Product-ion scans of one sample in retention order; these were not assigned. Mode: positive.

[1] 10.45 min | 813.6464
87.043; 695
101.099; 264
233.178; 389
283.265; 246
359.197; 198
360.327; 186
373.233; 246
398.088; 186
423.283; 222
507.818; 192
625.054; 222
649.421; 204
678.247; 233
714.435; 228
756.491; 204
809.550; 222
809.699; 228
810.567; 365
810.708; 210
810.895; 293
811.262; 228
811.631; 575
811.691; 479
812.058; 551
813.646; 10000

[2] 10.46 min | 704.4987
87.043; 1720
101.068; 662
117.088; 1019
145.083; 966
200.121; 1058
215.142; 992
233.173; 1666
244.165; 1786
261.168; 701
295.855; 926
337.101; 674
365.136; 10000
366.135; 1335
447.298; 648
496.331; 886
621.427; 900
702.794; 701
702.991; 886

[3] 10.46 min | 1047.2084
81.030; 224
87.041; 1276
156.097; 231
158.964; 259
175.132; 350
177.118; 224
200.126; 357
201.794; 350
243.159; 245
387.236; 280
466.681; 231
678.471; 259
719.015; 238
734.942; 217
765.505; 224
908.210; 252
980.189; 224
996.205; 294
998.006; 238
1023.696; 273
1024.204; 687
1024.702; 561
1039.921; 245
1044.233; 1667
1044.403; 294
1044.735; 1248
1045.239; 1647
1047.205; 10000

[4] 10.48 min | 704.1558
81.030; 991
87.042; 5063
117.091; 1289
186.126; 1226
244.158; 1053
315.204; 1163
331.236; 1163
334.876; 818
365.136; 10000
366.141; 1525
371.245; 818
447.293; 1746
505.352; 912
677.447; 1226
700.978; 1887
701.480; 912
702.214; 912
702.490; 1556
704.152; 3867

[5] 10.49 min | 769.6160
80.943; 245
101.094; 372
133.083; 271
164.926; 237
192.138; 287
197.007; 296
214.984; 262
283.259; 710
284.261; 482
291.861; 414
302.936; 262
481.265; 254
497.276; 254
513.367; 237
559.527; 372
679.446; 245
699.018; 262
705.794; 245
748.016; 245
766.289; 254
766.521; 397
767.466; 271
767.545; 710
767.644; 854
767.739; 245
767.865; 516
768.058; 372
769.616; 10000

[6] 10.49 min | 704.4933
81.031; 2227
87.043; 5381
117.090; 2974
175.129; 1132
229.138; 1132
233.171; 1095
273.188; 1077
302.205; 1168
305.874; 1223
351.225; 1058
365.134; 10000
366.136; 4270
380.253; 1168
380.747; 1515
389.252; 1697
506.348; 1313
670.452; 1058
679.456; 1113
701.395; 1259
701.491; 1606
702.036; 1223
702.484; 1259
702.850; 1368

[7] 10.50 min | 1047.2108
87.041; 744
104.114; 174
117.090; 209
195.098; 191
203.129; 217
291.221; 191
371.245; 239
383.289; 183
515.316; 174
533.339; 239
563.378; 226
796.556; 230
928.159; 174
967.712; 165
1001.674; 170
1019.185; 170
1023.698; 509
1024.207; 600
1024.711; 670
1037.267; 230
1042.742; 174
1043.244; 226
1043.732; 209
1044.036; 174
1044.234; 2000
1044.730; 2208
1045.239; 1830
1047.206; 10000

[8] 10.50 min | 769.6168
99.083; 255
101.052; 164
108.068; 164
186.987; 227
226.949; 199
231.130; 267
283.255; 284
371.249; 170
403.263; 272
407.038; 164
451.206; 176
476.438; 216
513.384; 210
558.970; 170
559.515; 204
633.435; 193
644.271; 159
688.009; 284
726.006; 199
765.696; 221
766.202; 233
766.502; 443
766.534; 363
767.360; 170
767.462; 176
767.625; 250
768.031; 159
769.615; 10000

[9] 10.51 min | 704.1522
81.028; 1747
87.043; 3625
99.078; 1053
117.089; 1707
175.130; 1826
186.126; 1160
200.120; 1213
233.171; 1947
267.167; 1147
273.187; 906
295.854; 1160
305.871; 1293
331.225; 1027
365.138; 10000
366.137; 2720
371.238; 1320
438.278; 1160
496.334; 880
554.375; 1293
690.465; 1120
699.981; 906
700.977; 1173
702.499; 1093
704.155; 3359

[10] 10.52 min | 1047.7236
87.043; 735
117.089; 335
175.135; 157
200.116; 111
203.131; 295
447.293; 148
561.361; 117
679.485; 120
680.982; 111
881.578; 126
960.181; 111
995.203; 132
1023.689; 163
1024.192; 335
1024.700; 283
1043.761; 135
1044.145; 194
1044.228; 1700
1044.731; 2161
1044.885; 135
1045.096; 126
1045.235; 1780
1045.623; 111
1045.738; 1141
1045.924; 117
1046.047; 169
1046.218; 464
1047.723; 10000

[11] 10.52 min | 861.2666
117.088; 397
186.125; 369
380.241; 433
438.287; 645
467.305; 638
496.323; 447
505.337; 589
583.390; 958
583.894; 461
795.546; 546
796.540; 447
803.220; 1284
803.894; 972
857.671; 9180
858.057; 390
858.675; 5537
858.937; 567
859.043; 383
859.292; 1099
859.616; 2107
859.674; 1660
861.264; 10000

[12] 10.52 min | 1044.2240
81.030; 1282
87.042; 9250
98.983; 1719
115.078; 1156
117.091; 1595
291.217; 1313
305.114; 1469
341.200; 1531
359.201; 1219
393.234; 1376
538.847; 1219
592.367; 1344
611.903; 1531
679.472; 1344
737.500; 1657
795.552; 2001
959.615; 1438
1001.203; 1188
1023.682; 2188
1023.729; 1438
1024.198; 4282
1024.698; 4096
1026.702; 1906
1040.166; 1657
1041.689; 1500
1041.750; 1531
1042.711; 1626
1044.220; 10000

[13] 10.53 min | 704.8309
87.044; 2830
99.078; 1041
101.093; 1531
117.089; 2937
157.121; 908
186.126; 2651
200.123; 1059
215.144; 908
233.173; 978
244.166; 1139
258.166; 1085
273.185; 1334
325.219; 943
365.137; 10000
366.138; 1494
438.291; 1237
447.291; 828
505.329; 1610
679.460; 970
699.156; 1032
702.164; 943
702.501; 1975
702.840; 854
704.833; 4236

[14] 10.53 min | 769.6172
101.071; 485
106.962; 200
117.087; 206
165.099; 237
283.264; 752
284.272; 303
345.241; 176
427.203; 218
439.200; 176
505.327; 182
513.373; 255
554.867; 194
653.958; 170
680.979; 182
685.436; 303
699.510; 206
715.460; 170
747.124; 218
747.997; 176
752.105; 188
766.033; 206
766.218; 249
767.503; 212
767.544; 267
767.633; 497
767.730; 200
768.018; 212
769.616; 10000

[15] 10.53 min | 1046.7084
87.042; 1569
117.094; 291
175.131; 358
191.134; 219
233.177; 543
379.258; 207
417.248; 219
649.382; 213
679.468; 230
737.493; 246
823.552; 219
824.592; 246
853.597; 235
911.627; 230
951.661; 246
994.693; 314
1023.697; 868
1024.083; 224
1024.196; 398
1024.708; 493
1042.226; 358
1042.770; 437
1043.275; 291
1043.767; 286
1044.218; 1754
1044.730; 1244
1045.012; 230
1046.707; 10000

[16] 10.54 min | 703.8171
87.043; 1876
99.080; 2815
101.095; 2156
117.088; 3113
175.134; 3713
186.120; 1497
215.148; 1577
229.141; 1876
267.182; 3733
313.198; 2295
331.223; 1556
351.230; 1458
365.136; 10000
389.245; 1597
438.286; 1458
487.322; 1517
505.332; 1716
525.348; 1437
545.362; 1616
563.374; 1996
621.414; 2136
699.485; 1797
700.477; 2036
701.441; 1477
703.816; 3972

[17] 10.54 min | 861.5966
99.081; 1021
101.095; 447
108.086; 591
302.207; 650
380.742; 532
389.262; 472
409.258; 422
516.772; 380
525.340; 1164
554.372; 464
583.917; 464
621.419; 456
670.965; 624
699.475; 591
795.532; 456
802.890; 759
803.217; 1434
803.539; 844
803.904; 759
823.698; 481
857.667; 6284
857.990; 481
858.675; 5644
859.274; 1848
859.619; 2101
859.676; 2354
859.940; 2354
861.598; 10000

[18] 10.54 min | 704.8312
81.031; 1703
87.043; 3938
99.079; 1873
101.097; 1078
117.089; 3167
175.132; 1759
203.126; 1260
215.145; 2440
233.174; 2566
244.168; 1067
267.179; 988
287.191; 1294
302.217; 1135
305.870; 1510
316.207; 1022
325.217; 1703
365.135; 10000
366.133; 1418
438.291; 1249
447.300; 1317
467.318; 1146
563.376; 1544
679.454; 1033
697.504; 1022
699.157; 1328
702.171; 1453
702.836; 1589
704.836; 6538

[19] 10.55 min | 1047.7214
82.033; 285
87.043; 1086
117.089; 312
145.088; 177
157.120; 263
186.126; 398
203.125; 331
331.726; 213
417.248; 177
563.372; 240
621.412; 321
679.463; 421
737.489; 294
795.555; 199
853.595; 299
882.577; 177
912.652; 190
1002.236; 217
1023.717; 480
1024.211; 878
1024.700; 358
1025.741; 244
1043.301; 190
1044.228; 1145
1044.728; 1077
1045.229; 1449
1045.740; 1145
1047.724; 10000

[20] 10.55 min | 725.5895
101.068; 589
117.089; 471
439.210; 511
574.961; 401
685.436; 10000
686.440; 4463
687.440; 1523
706.144; 1194
706.478; 911
706.817; 652
722.522; 1021
723.481; 471
723.520; 432
723.597; 629
723.984; 786
725.591; 7739

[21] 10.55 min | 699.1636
87.042; 4527
99.078; 2830
117.089; 10000
175.136; 3867
186.119; 3821
200.122; 2454
203.130; 2830
206.135; 2688
215.146; 3726
235.159; 2783
247.832; 3350
273.190; 2688
291.217; 4199
380.243; 2783
389.249; 3774
409.268; 2737
438.294; 4907
447.281; 3113
467.810; 2595
487.318; 2830
559.512; 7168
560.510; 2783
563.370; 5330
695.467; 3726
695.967; 3679
696.468; 4480
696.641; 5376
697.529; 2546

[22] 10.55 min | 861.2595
233.170; 728
389.251; 570
438.789; 610
496.338; 744
525.364; 530
525.861; 491
554.356; 610
612.428; 697
612.922; 538
641.435; 499
670.455; 784
679.462; 491
737.498; 617
795.545; 1013
802.886; 800
803.213; 1370
803.552; 697
803.891; 808
853.591; 641
857.670; 7107
857.953; 760
858.065; 704
858.602; 720
858.673; 3967
859.270; 1568
859.620; 1370
859.677; 1425
861.263; 10000

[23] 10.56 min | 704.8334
81.029; 2255
87.042; 2905
99.079; 1875
117.090; 4192
175.132; 2769
186.121; 2463
229.141; 1384
233.176; 1777
247.823; 1826
302.205; 1593
305.870; 1262
325.214; 1201
344.903; 1360
345.233; 1262
365.137; 10000
366.141; 2084
389.248; 1593
427.958; 1274
447.291; 1422
467.309; 1323
505.339; 1311
679.453; 1997
698.825; 1569
699.145; 1617
704.830; 6567

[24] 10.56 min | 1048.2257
87.044; 258
621.417; 246
1023.690; 334
1024.201; 572
1044.223; 830
1044.732; 985
1045.246; 1304
1045.750; 1542
1046.254; 1132
1046.703; 6047
1048.229; 10000

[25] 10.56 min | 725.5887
87.043; 996
337.103; 531
379.093; 408
383.135; 465
663.450; 702
685.435; 10000
685.510; 473
686.439; 3706
687.448; 1379
705.471; 506
706.142; 424
706.493; 1470
706.821; 400
722.503; 743
723.570; 653
725.589; 8325

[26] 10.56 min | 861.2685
87.042; 451
99.077; 766
117.094; 487
175.133; 1045
178.091; 415
273.182; 394
360.265; 351
438.292; 387
447.297; 845
496.337; 866
525.345; 544
554.365; 508
583.398; 379
603.404; 387
679.458; 458
719.485; 358
795.526; 530
802.888; 1246
803.224; 1031
803.564; 730
803.870; 429
853.560; 902
857.667; 7437
858.668; 3286
859.290; 1353
859.609; 2312
859.688; 1010
861.271; 10000

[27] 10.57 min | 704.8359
81.031; 1776
87.043; 2385
99.079; 1168
101.094; 2568
115.074; 1238
117.090; 2822
175.133; 1787
186.124; 1310
233.175; 2732
244.164; 2437
267.178; 2072
273.183; 1523
305.872; 1969
313.200; 1289
365.135; 10000
366.141; 2578
389.264; 1198
409.264; 1229
447.293; 1757
467.306; 1401
505.333; 1980
563.378; 1371
621.429; 1107
679.459; 1157
699.149; 1879
704.835; 7949

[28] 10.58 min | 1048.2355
87.046; 189
117.090; 252
447.290; 211
564.391; 186
621.420; 186
795.545; 378
853.584; 192
1023.697; 447
1044.231; 548
1044.733; 599
1045.248; 1254
1045.762; 1229
1046.256; 763
1046.560; 268
1046.700; 4421
1048.229; 10000

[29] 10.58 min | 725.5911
101.067; 473
255.160; 318
551.359; 349
663.461; 293
664.477; 361
685.324; 299
685.434; 6787
686.443; 3000
687.430; 349
705.813; 367
706.154; 536
706.486; 809
706.824; 299
707.137; 367
722.512; 716
722.571; 336
723.000; 411
723.521; 324
723.599; 554
725.589; 10000

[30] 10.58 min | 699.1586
81.030; 3497
87.042; 4106
115.072; 2927
117.090; 10000
175.135; 2547
197.116; 3802
203.131; 2395
244.163; 3952
247.833; 2128
267.176; 2128
293.189; 1939
302.720; 1939
337.112; 2128
351.232; 2470
389.249; 3385
409.259; 2509
438.796; 2205
466.806; 2357
467.818; 3231
487.318; 2470
496.331; 3497
496.833; 2851
505.338; 2889
559.526; 2889
621.432; 1863
696.485; 4219
696.612; 1863
696.678; 2318

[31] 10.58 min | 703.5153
81.029; 1516
87.043; 2925
99.077; 1562
101.096; 1792
115.072; 1486
117.090; 4043
200.118; 1378
247.832; 1700
248.164; 1409
267.178; 2037
291.217; 1869
305.871; 3369
325.229; 1807
365.136; 10000
366.143; 1869
379.740; 1364
389.246; 1516
409.767; 1638
438.300; 1287
447.285; 2068
467.306; 2358
505.329; 1439
563.389; 1332
621.419; 1348
679.461; 2159
699.974; 3093

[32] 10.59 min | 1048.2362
87.041; 252
621.414; 202
795.541; 302
853.586; 158
911.635; 127
1023.697; 183
1024.202; 212
1024.727; 150
1044.229; 595
1044.726; 743
1045.248; 1278
1045.754; 930
1046.262; 824
1046.509; 135
1046.705; 2915
1048.232; 10000

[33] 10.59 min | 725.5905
87.042; 419
117.088; 301
215.161; 327
247.830; 432
587.553; 386
685.437; 7490
686.436; 3464
687.434; 373
706.147; 1002
706.484; 1159
706.826; 832
720.103; 321
721.513; 354
721.548; 334
722.510; 838
723.603; 622
725.594; 10000

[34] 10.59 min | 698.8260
81.031; 4571
87.043; 7831
117.089; 7373
175.130; 9887
186.121; 4342
215.143; 3141
233.168; 5599
244.163; 6401
247.829; 7944
248.158; 4229
286.863; 4172
302.214; 3715
331.218; 4000
351.225; 3429
380.256; 3085
389.253; 3884
409.266; 6571
418.235; 3085
447.288; 4571
467.306; 3314
505.333; 3658
559.519; 4799
679.459; 3314
695.218; 4285
695.484; 10000
695.727; 4458
695.961; 4514
696.479; 4000

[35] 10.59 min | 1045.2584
81.030; 2136
87.043; 10000
117.086; 3978
157.108; 2767
159.139; 1989
186.120; 3107
203.130; 2185
319.674; 1748
365.136; 1748
389.255; 2038
505.336; 5290
621.420; 3252
679.464; 3057
737.511; 4464
738.509; 2087
795.549; 4126
853.614; 2524
911.618; 1795
970.666; 2718
994.707; 1748
1023.666; 1748
1024.237; 2815
1025.694; 1989
1027.726; 2669
1040.716; 1989
1042.260; 3543
1043.265; 2136
1045.245; 9461

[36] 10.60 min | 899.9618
87.043; 1370
99.080; 1576
186.144; 719
283.256; 1130
284.273; 651
383.267; 788
438.292; 993
438.802; 856
445.269; 668
447.291; 770
559.510; 2825
560.518; 1233
572.885; 873
583.394; 1267
612.402; 822
621.437; 668
822.573; 770
825.127; 651
841.581; 770
895.448; 736
896.721; 942
896.760; 1061
897.289; 805
897.648; 788
897.712; 1986
897.970; 1113
898.306; 2295
899.961; 10000

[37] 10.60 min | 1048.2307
87.040; 258
117.090; 128
177.141; 123
505.337; 206
563.382; 123
621.418; 126
679.466; 139
737.493; 117
738.506; 169
795.536; 169
853.592; 114
970.673; 128
1017.678; 178
1024.686; 190
1025.209; 176
1044.227; 701
1044.736; 623
1045.258; 1080
1045.751; 1553
1046.262; 968
1046.705; 2690
1048.232; 10000

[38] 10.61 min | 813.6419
87.042; 306
117.095; 368
157.125; 206
283.267; 300
283.288; 281
284.263; 268
302.207; 399
322.886; 237
353.024; 225
365.138; 187
496.313; 312
531.862; 212
559.507; 225
615.440; 193
706.195; 256
735.498; 193
763.016; 225
784.708; 212
795.479; 200
798.114; 256
809.684; 200
811.078; 193
811.246; 206
811.611; 574
811.687; 325
811.726; 206
812.063; 431
813.642; 10000

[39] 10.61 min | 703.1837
81.029; 2274
87.044; 2180
99.079; 2290
117.089; 4470
175.133; 2180
186.125; 3240
215.144; 2788
233.173; 2959
247.828; 1993
267.179; 2445
273.189; 1666
305.872; 2180
325.221; 3286
331.219; 1714
337.102; 1604
351.228; 1885
365.136; 10000
389.249; 2866
447.295; 1869
496.328; 2898
496.829; 1729
505.335; 2025
554.371; 1807
563.377; 1604
679.465; 1698
699.471; 5435
699.974; 3909
700.481; 3894

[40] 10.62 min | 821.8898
87.044; 1118
215.145; 654
233.176; 760
287.184; 718
295.847; 1414
360.750; 697
480.338; 781
525.371; 844
640.926; 654
685.434; 1118
706.140; 1182
764.745; 739
764.846; 654
783.548; 697
786.515; 1013
802.885; 6119
803.221; 3503
803.352; 697
803.553; 1308
803.900; 1118
804.220; 908
810.983; 697
818.585; 675
819.673; 1013
819.910; 3989
820.237; 6119
820.312; 802
821.883; 10000

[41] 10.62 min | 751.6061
99.078; 546
102.075; 530
203.125; 679
244.177; 695
319.218; 530
337.098; 662
379.113; 513
411.107; 563
473.323; 563
479.318; 745
532.334; 944
532.699; 629
597.040; 596
706.151; 927
706.481; 960
725.812; 646
736.690; 944
745.046; 513
748.042; 580
748.199; 497
748.504; 1292
748.601; 530
748.658; 646
748.840; 1159
749.019; 2169
749.509; 1506
749.842; 1357
751.611; 10000

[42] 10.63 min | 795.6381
87.043; 1720
99.078; 2490
101.096; 1376
117.089; 1862
175.132; 3257
233.175; 2610
286.860; 1417
305.873; 1923
351.226; 1882
380.248; 1498
389.249; 2570
409.269; 1539
438.286; 2206
467.304; 2084
467.805; 1518
496.331; 4574
505.330; 1498
525.350; 2246
525.853; 1760
554.382; 1821
554.870; 2590
563.373; 2409
583.388; 2145
621.416; 1781
679.468; 3460
737.506; 2996
792.047; 2064
793.498; 10000

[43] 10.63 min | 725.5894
87.043; 520
175.132; 433
365.141; 260
467.804; 269
607.378; 360
685.435; 5688
686.437; 2854
687.435; 520
706.159; 789
706.498; 429
706.814; 333
707.158; 707
722.508; 502
723.165; 324
723.254; 228
723.502; 606
723.585; 451
723.649; 296
725.591; 10000

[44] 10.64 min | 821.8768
87.043; 1267
101.093; 1267
117.093; 1562
195.102; 1159
261.185; 1239
276.841; 1374
324.125; 1024
359.239; 1024
399.249; 1186
685.428; 1078
699.994; 943
786.046; 1293
802.881; 5146
803.232; 4070
803.553; 4823
803.890; 1374
804.239; 1778
818.273; 1509
818.583; 3206
818.893; 1591
819.612; 1321
819.720; 943
819.909; 2534
820.227; 5796
821.888; 10000

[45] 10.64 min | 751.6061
244.164; 483
272.196; 531
287.686; 499
295.698; 515
301.184; 789
312.824; 709
325.222; 531
337.108; 1063
365.147; 660
408.282; 547
457.269; 692
480.808; 467
566.491; 515
613.551; 515
684.987; 580
687.135; 628
725.454; 547
726.158; 628
733.508; 483
747.692; 467
748.188; 1176
748.507; 3091
749.025; 660
749.487; 1401
749.609; 1240
749.781; 644
749.830; 2094
751.606; 10000

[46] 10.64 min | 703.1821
81.030; 4453
87.042; 2603
99.080; 2991
117.092; 5459
186.122; 6348
215.145; 2534
233.173; 3264
244.167; 2466
267.177; 3630
273.195; 2900
306.205; 2078
365.136; 7671
380.243; 2581
389.249; 4202
409.272; 5112
438.297; 4634
438.788; 2261
447.289; 3289
467.312; 2214
505.330; 3562
525.861; 3357
563.382; 3882
621.409; 2764
679.458; 3882
699.478; 10000
699.976; 3972
700.467; 3220

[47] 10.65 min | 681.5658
337.103; 5933
338.108; 1100
365.135; 10000
366.090; 567
366.139; 3506
367.146; 588
440.214; 443
495.260; 677
525.363; 422
551.333; 498
607.396; 519
663.440; 706
664.461; 760
678.410; 864
679.412; 692
679.451; 1190
681.563; 4807

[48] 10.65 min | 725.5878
87.045; 503
175.130; 275
352.930; 303
383.100; 320
423.764; 257
495.270; 275
496.279; 252
587.547; 252
663.455; 263
667.475; 314
683.582; 263
685.347; 257
685.436; 6182
686.440; 3430
687.433; 692
703.450; 257
706.155; 669
706.482; 1595
706.817; 806
707.167; 355
722.511; 583
723.031; 263
723.176; 269
723.478; 858
723.567; 389
723.636; 349
724.027; 349
725.591; 10000

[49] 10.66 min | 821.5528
81.030; 848
87.043; 2270
101.069; 1032
157.133; 940
229.146; 940
285.195; 848
399.311; 871
559.519; 1169
583.391; 871
654.802; 825
685.422; 940
706.471; 1765
737.582; 871
753.507; 871
786.556; 986
787.526; 1261
802.889; 4151
803.219; 2958
803.558; 2614
803.895; 3072
809.556; 940
817.619; 848
818.235; 871
818.581; 1582
819.642; 848
819.682; 825
819.897; 3072
821.550; 10000

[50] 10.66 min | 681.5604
175.132; 625
337.103; 5547
338.112; 1014
365.136; 10000
366.139; 2637
495.270; 883
551.329; 481
607.386; 510
663.447; 1094
678.409; 1158
678.619; 458
679.406; 401
679.460; 1106
681.565; 6621

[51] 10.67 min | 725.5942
87.042; 343
101.070; 240
258.164; 285
337.119; 334
685.344; 265
685.435; 5659
686.438; 1835
687.445; 751
706.149; 809
706.486; 1237
706.832; 623
722.511; 231
722.630; 446
723.161; 648
723.451; 280
723.490; 324
723.585; 329
723.815; 270
725.590; 10000

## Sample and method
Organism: Homo sapiens
Instrument: maXis
Study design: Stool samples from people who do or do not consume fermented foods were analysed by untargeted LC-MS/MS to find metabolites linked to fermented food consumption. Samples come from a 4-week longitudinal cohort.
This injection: material: feces
Dataset: Danone fermentation study
